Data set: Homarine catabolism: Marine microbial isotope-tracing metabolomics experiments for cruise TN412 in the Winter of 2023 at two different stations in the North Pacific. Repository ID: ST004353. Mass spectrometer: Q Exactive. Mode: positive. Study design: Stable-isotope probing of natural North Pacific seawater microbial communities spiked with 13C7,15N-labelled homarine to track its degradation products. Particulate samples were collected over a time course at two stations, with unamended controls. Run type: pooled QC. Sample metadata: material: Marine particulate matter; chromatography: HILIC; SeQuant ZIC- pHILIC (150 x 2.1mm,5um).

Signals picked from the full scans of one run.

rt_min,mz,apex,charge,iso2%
0.12,292.908,7.4e5,-,-
0.12,143.154,7.4e5,-,-
0.12,358.880,6.5e5,-,-
0.12,158.165,6.2e5,-,-
0.12,141.139,6.2e5,-,-
0.12,86.061,5.8e5,-,-
0.12,100.113,5.6e5,-,-
0.12,464.844,4.4e5,-,-
0.14,72.081,4.1e7,1,-
0.14,74.097,2.0e7,1,-
0.14,632.848,3.6e6,1,4
0.14,716.830,2.9e6,1,-
0.14,548.866,2.9e6,-,-
0.14,96.081,2.6e6,-,-
0.14,131.118,1.7e6,-,-
0.14,822.794,1.3e6,-,-
0.14,685.830,1.3e6,-,-
0.14,159.149,1.2e6,-,-
0.14,727.822,1.1e6,-,-
0.14,658.775,9.9e5,-,-
0.14,698.795,9.3e5,-,-
0.14,811.804,9.2e5,1,-
0.14,696.821,7.7e5,-,-
0.14,581.838,7.5e5,-,-
0.14,780.803,7.2e5,-,-
0.14,842.804,7.1e5,-,-
0.14,791.793,5.3e5,-,-
0.14,707.812,5.2e5,-,-
0.14,410.161,5.2e5,-,-
0.14,789.821,4.5e5,-,-
0.14,864.783,4.2e5,-,-
0.14,550.837,3.5e5,-,-
0.14,833.784,3.4e5,-,-
0.14,718.802,3.3e5,-,-
0.15,62.982,1.2e7,-,-
0.15,446.847,4.7e6,1,3
0.15,424.865,3.0e6,-,-
0.15,800.813,2.1e6,1,-
0.15,592.829,1.6e6,1,-
0.15,676.812,1.4e6,-,-
0.15,738.813,1.4e6,1,-
0.15,694.849,1.3e6,1,-
0.15,530.831,1.2e6,-,-
0.15,643.839,1.1e6,-,-
0.15,758.822,1.1e6,1,-
0.15,853.794,9.1e5,1,-
0.15,760.794,6.1e5,-,-
0.15,665.821,5.5e5,-,-
0.15,782.776,5.1e5,-,-
0.15,747.830,4.9e5,-,-
0.15,831.813,4.0e5,-,-
0.15,804.759,3.9e5,-,-
0.15,541.819,3.6e5,-,-
0.15,420.867,3.6e5,-,-
0.15,656.802,3.3e5,-,-
0.17,234.918,2.9e7,1,-
0.17,340.882,1.0e7,-,-
0.17,526.884,2.7e6,1,-
0.17,464.883,2.6e6,-,-
0.17,570.848,2.5e6,1,-
0.17,486.840,2.3e6,-,-
0.17,552.811,2.3e6,-,-
0.17,654.830,2.2e6,1,-
0.17,508.847,1.6e6,-,-
0.17,610.866,1.3e6,-,-
0.17,324.077,1.1e6,-,-
0.17,614.812,1.1e6,-,-
0.17,884.795,1.0e6,1,-
0.17,769.812,9.7e5,-,-
0.17,663.848,7.8e5,-,-
0.17,592.803,7.0e5,-,-
0.17,749.802,4.1e5,-,-
0.17,844.775,4.1e5,-,-
0.18,128.954,1.1e8,1,1
0.18,274.910,2.3e7,1,-
0.18,380.875,6.2e6,1,-
0.18,318.900,5.7e6,-,-
0.18,636.794,1.0e6,-,-
0.18,358.893,9.0e5,-,-
0.18,778.831,8.8e5,-,-
0.18,720.776,4.1e5,-,-
0.18,338.342,3.3e5,-,-
0.23,380.900,2.4e6,-,-
0.23,212.936,1.4e6,-,-
0.23,314.903,6.7e5,-,-
0.23,236.922,4.4e5,-,-
0.24,168.946,1.3e7,-,-
0.24,296.918,4.0e6,-,-
0.24,402.883,3.7e6,-,-
0.24,252.928,1.5e6,-,-
0.24,862.813,4.3e5,-,-
0.26,95.086,2.2e6,-,-
0.26,130.958,8.0e5,-,-
0.26,358.919,7.2e5,-,-
0.26,276.915,3.5e5,-,-
0.28,367.094,4.2e5,-,-
0.28,442.901,4.1e5,-,-
0.29,274.936,7.4e5,-,-
0.32,96.081,1.5e6,-,-
0.32,208.939,1.1e6,-,-
0.39,92.037,8.7e5,-,-
0.39,341.886,3.7e5,-,-
0.42,64.017,2.5e6,-,-
0.57,92.037,9.7e5,-,-
0.59,83.061,8.0e5,-,-
0.59,98.072,4.6e5,-,-
0.64,94.046,1.1e6,-,-
0.70,309.041,5.9e5,-,-
0.73,115.123,1.1e6,-,-
0.85,341.104,1.2e6,-,-
0.85,88.076,7.5e5,-,-
0.87,92.037,9.1e5,-,-
0.93,130.958,4.8e5,-,-
0.99,92.037,8.5e5,-,-
1.01,115.123,7.5e5,-,-
1.01,87.092,4.7e5,-,-
1.04,297.050,3.8e5,-,-
1.10,88.076,5.9e5,-,-
1.12,96.081,5.2e5,-,-
1.13,269.035,1.0e6,-,-
1.15,296.046,8.2e6,-,-
1.16,115.123,5.3e5,-,-
1.25,568.297,6.0e5,1,7
1.29,123.041,7.1e5,-,-
1.29,96.081,4.0e5,-,-
1.30,243.183,1.2e6,2,-
1.42,432.239,1.1e6,1,8
1.42,314.269,4.0e5,1,-
1.45,316.212,3.5e5,-,-
1.47,320.171,7.3e5,1,-
1.50,112.087,4.2e5,-,-
1.51,263.164,3.4e5,1,-
1.54,88.076,4.6e5,-,-
1.57,339.253,4.2e5,1,-
1.59,274.274,1.3e6,1,-
1.59,73.077,3.5e5,-,-
1.62,266.160,9.5e5,1,-
1.62,249.133,7.4e5,1,-
1.62,294.191,5.4e5,1,-
1.62,271.115,3.6e5,1,-
1.63,99.045,4.4e5,1,-
1.66,163.133,8.3e5,1,-
1.68,311.222,7.5e5,1,-
1.68,83.061,5.6e5,-,-
1.70,290.269,5.9e5,-,-
1.71,198.185,5.5e5,-,-
1.76,343.137,8.5e5,1,-
1.76,366.213,5.1e5,1,-
1.77,338.181,2.4e6,1,3
1.83,123.041,7.1e5,-,-
1.83,284.171,5.1e5,1,-
1.85,267.144,4.5e5,1,-
1.85,344.228,4.0e5,1,-
1.85,218.212,4.0e5,-,-
1.88,88.076,4.5e5,-,-
1.90,83.061,6.0e5,1,-
1.91,300.202,3.8e5,1,-
1.96,226.180,5.6e5,1,-
1.96,244.191,4.2e5,1,-
1.96,289.249,3.3e5,1,-
2.02,98.072,9.9e5,-,-
2.02,73.077,9.4e5,-,-
2.02,83.061,6.3e5,-,-
2.02,101.071,6.2e5,-,-
2.02,239.149,5.8e5,1,-
2.02,112.087,5.1e5,-,-
2.03,100.076,8.8e5,1,-
2.06,157.084,5.2e5,1,-
2.11,114.092,3.4e6,1,-
2.11,302.196,3.3e6,1,3
2.13,195.123,2.2e7,1,1
2.13,217.105,3.8e6,1,-
2.13,212.149,3.4e6,1,-
2.13,240.181,3.0e6,1,-
2.13,89.060,3.6e5,-,-
2.14,133.086,5.8e5,1,-
2.14,177.112,4.1e5,1,-
2.16,96.089,3.3e5,-,-
2.26,202.180,1.4e7,1,1
2.26,227.176,6.1e5,1,-
2.26,126.055,6.0e5,-,-
2.28,104.071,3.7e5,-,-
2.29,151.097,2.9e6,1,-
2.29,168.123,1.2e6,-,-
2.29,239.139,1.0e6,1,-
2.29,100.076,7.8e5,1,-
2.29,173.078,6.5e5,-,-
2.29,284.197,4.3e5,1,-
2.31,98.072,1.5e6,-,-
2.31,247.167,1.4e6,1,-
2.31,124.087,1.3e6,1,-
2.31,73.077,9.9e5,-,-
2.31,101.071,6.9e5,-,-
2.31,112.087,6.7e5,-,-
2.31,140.082,4.4e5,-,-
2.31,110.072,4.1e5,-,-
2.31,97.077,4.0e5,-,-
2.31,280.176,3.4e5,-,-
2.31,122.072,3.4e5,-,-
2.32,217.107,6.2e5,1,-
2.32,122.007,3.3e5,-,-
2.32,206.139,3.3e5,-,-
2.34,94.046,7.6e5,-,-
2.35,123.041,1.4e6,1,-
2.39,118.087,1.1e6,-,-
2.40,284.171,8.1e5,1,-
2.42,267.144,4.7e5,1,-
2.54,96.045,1.3e6,1,-
2.66,98.072,3.5e6,-,-
2.66,73.077,3.0e6,-,-
2.66,112.087,2.2e6,-,-
2.66,101.071,1.5e6,-,-
2.66,140.082,1.3e6,-,-
2.66,110.072,1.1e6,-,-
2.66,97.077,1.0e6,-,-
2.66,137.082,9.8e5,-,-
2.66,83.061,9.6e5,1,-
2.66,122.072,9.1e5,-,-
2.66,124.087,8.7e5,-,-
2.66,136.087,6.5e5,-,-
2.66,151.098,6.4e5,-,-
2.66,84.056,6.1e5,-,-
2.66,85.077,5.7e5,-,-
2.66,125.082,5.4e5,-,-
2.66,102.067,4.9e5,-,-
2.66,113.071,3.9e5,-,-
2.66,152.082,3.8e5,-,-
2.66,117.066,3.7e5,-,-
2.66,126.066,3.5e5,-,-
2.66,99.056,3.3e5,-,-
2.66,139.098,3.3e5,-,-
2.75,123.056,1.4e6,1,-
3.07,88.076,3.6e5,-,-
3.16,130.086,2.0e6,1,-
3.16,148.097,1.6e6,1,-
3.33,114.092,5.6e5,-,-
3.53,272.970,5.2e5,-,-
3.53,284.171,4.0e5,1,-
3.59,114.092,5.1e5,-,-
3.59,134.081,3.9e5,-,-
3.62,96.089,3.8e5,-,-
3.84,92.037,1.0e6,-,-
3.93,252.109,6.4e5,1,-
3.96,98.072,1.9e6,-,-
3.96,112.087,7.6e5,-,-
3.96,73.077,7.6e5,-,-
3.96,101.071,7.4e5,-,-
3.96,140.082,4.3e5,-,-
3.96,97.077,3.9e5,-,-
3.96,110.072,3.3e5,-,-
3.96,137.082,3.3e5,-,-
4.01,150.113,9.0e5,1,-
4.05,121.040,4.9e5,1,-
4.05,139.050,3.7e5,-,-
4.07,74.097,5.8e5,-,-
4.16,114.092,4.8e5,-,-
4.24,88.076,3.9e5,-,-
4.28,74.097,6.4e5,-,-
4.33,88.076,4.8e5,-,-
4.50,114.092,4.6e5,-,-
4.66,74.097,6.3e5,-,-
4.66,96.089,3.8e5,-,-
4.68,124.040,3.3e6,-,-
4.74,120.102,3.5e5,-,-
4.91,94.046,5.0e5,1,-
4.93,98.072,6.1e5,-,-
4.93,112.087,5.9e5,-,-
4.93,97.077,4.1e5,-,-
4.93,124.087,3.9e5,-,-
4.94,96.089,3.7e5,-,-
4.97,214.065,6.9e5,1,5
4.99,114.092,5.0e5,-,-
5.05,94.046,4.2e5,-,-
5.14,268.104,4.6e6,1,1
5.23,112.087,5.0e5,-,-
5.23,110.072,3.5e5,-,-
5.34,136.062,7.3e6,1,1
5.36,137.059,4.6e5,1,-
5.37,88.076,3.5e5,-,-
5.46,94.046,4.3e5,-,-
5.55,73.077,3.8e5,-,-
5.60,74.097,6.8e5,-,-
5.72,338.342,1.2e6,1,-
5.72,276.196,8.5e5,-,-
5.79,250.988,8.8e6,-,-
5.79,118.065,1.3e6,-,-
5.79,265.004,5.5e5,-,-
5.79,134.118,3.5e5,-,-
5.80,107.967,8.0e5,-,-
5.80,114.092,5.1e5,-,-
5.80,96.089,3.9e5,-,-
5.85,98.072,2.3e6,-,-
5.85,112.087,2.1e6,-,-
5.85,97.076,1.8e6,-,-
5.85,110.072,1.2e6,-,-
5.85,124.087,1.1e6,1,-
5.85,122.071,1.0e6,-,-
5.85,137.082,8.2e5,-,-
5.85,83.061,7.8e5,-,-
5.85,140.082,6.6e5,-,-
5.85,151.098,6.4e5,-,-
5.85,136.087,6.3e5,-,-
5.85,125.082,5.1e5,-,-
5.85,111.092,4.5e5,-,-
5.85,95.061,4.4e5,-,-
5.85,149.082,3.6e5,-,-
5.93,104.071,9.0e5,-,-
6.00,114.092,5.5e5,-,-
6.05,113.116,4.5e6,-,-
6.07,95.086,4.9e6,-,-
6.08,154.053,8.6e5,-,-
6.14,143.066,6.4e5,-,-
6.16,234.918,7.1e5,-,-
6.22,74.097,6.0e5,-,-
6.25,274.910,3.9e5,-,-
6.31,146.075,6.6e7,-,-
6.31,112.112,5.6e7,-,-
6.31,138.055,4.7e7,-,-
6.31,145.072,1.8e7,-,-
6.31,145.078,4.8e6,-,-
6.31,144.069,4.1e6,-,-
6.31,144.075,1.3e6,-,-
6.31,143.066,1.3e6,-,-
6.31,139.052,5.8e5,-,-
6.31,94.066,5.6e5,-,-
6.31,96.089,4.0e5,-,-
6.36,101.083,5.6e5,-,-
6.36,204.129,5.1e5,-,-
6.37,139.058,3.5e6,1,-
6.37,142.062,4.6e5,-,-
6.43,88.076,4.1e5,-,-
6.45,83.061,6.7e5,-,-
6.46,94.046,5.9e5,-,-
6.46,247.167,4.6e5,-,-
6.46,112.087,4.5e5,-,-
6.46,110.072,3.4e5,-,-
6.49,239.139,7.8e5,-,-
6.52,74.097,5.7e5,-,-
6.55,61.040,1.8e6,1,-
6.60,98.072,2.0e6,-,-
6.60,112.087,1.1e6,-,-
6.60,83.061,6.8e5,-,-
6.60,97.077,6.3e5,-,-
6.60,110.072,5.9e5,-,-
6.60,122.071,5.2e5,-,-
6.60,140.082,5.0e5,-,-
6.60,101.071,3.9e5,-,-
6.60,151.098,3.3e5,-,-
6.60,136.087,3.3e5,-,-
6.64,166.086,6.4e5,1,-
6.64,120.081,5.7e5,1,-
6.64,94.046,5.0e5,-,-
6.68,92.037,1.0e6,-,-
6.92,192.123,3.8e5,-,-
6.95,118.065,1.2e6,-,-
6.95,94.046,5.6e5,-,-
7.12,120.102,4.7e5,1,-
7.23,137.046,3.0e6,1,-
7.27,118.065,1.2e6,-,-
7.29,159.028,5.9e5,-,-
7.37,144.102,2.0e6,1,-
7.37,150.113,5.9e5,-,-
7.41,124.041,3.3e5,-,-
7.46,132.102,6.2e6,1,-
7.46,118.065,1.2e6,-,-
7.52,127.073,7.3e5,1,-
7.53,151.144,5.0e5,1,-
7.55,76.076,1.5e7,1,-
7.55,184.064,4.4e5,1,6
7.64,157.097,1.5e6,-,-
7.64,206.139,1.1e6,1,-
7.67,112.051,3.6e6,1,-
7.73,162.113,6.2e5,1,-
7.79,182.067,3.5e5,-,-
7.87,118.066,1.2e6,-,-
7.90,94.046,6.7e5,-,-
7.92,179.005,4.4e5,1,-
7.93,122.007,3.8e5,-,-
8.01,123.097,3.4e5,-,-
8.05,118.086,2.4e8,1,-
8.05,119.084,2.1e6,1,5
8.05,124.100,1.4e6,-,-
8.05,98.072,1.3e6,-,-
8.05,176.139,8.3e5,1,-
8.05,204.123,8.2e5,1,-
8.05,112.087,7.3e5,-,-
8.05,110.072,5.6e5,-,-
8.05,97.076,5.2e5,-,-
8.05,124.087,4.9e5,-,-
8.05,122.071,4.2e5,-,-
8.05,140.068,3.3e5,-,-
8.07,141.066,3.7e5,-,-
8.10,114.092,5.2e5,-,-
8.14,61.040,3.5e5,-,-
8.16,74.097,7.1e5,-,-
8.17,150.058,4.2e5,-,-
8.22,190.107,4.8e5,-,-
8.22,157.097,3.6e5,-,-
8.28,234.077,1.3e6,-,-
8.28,194.085,3.5e5,-,-
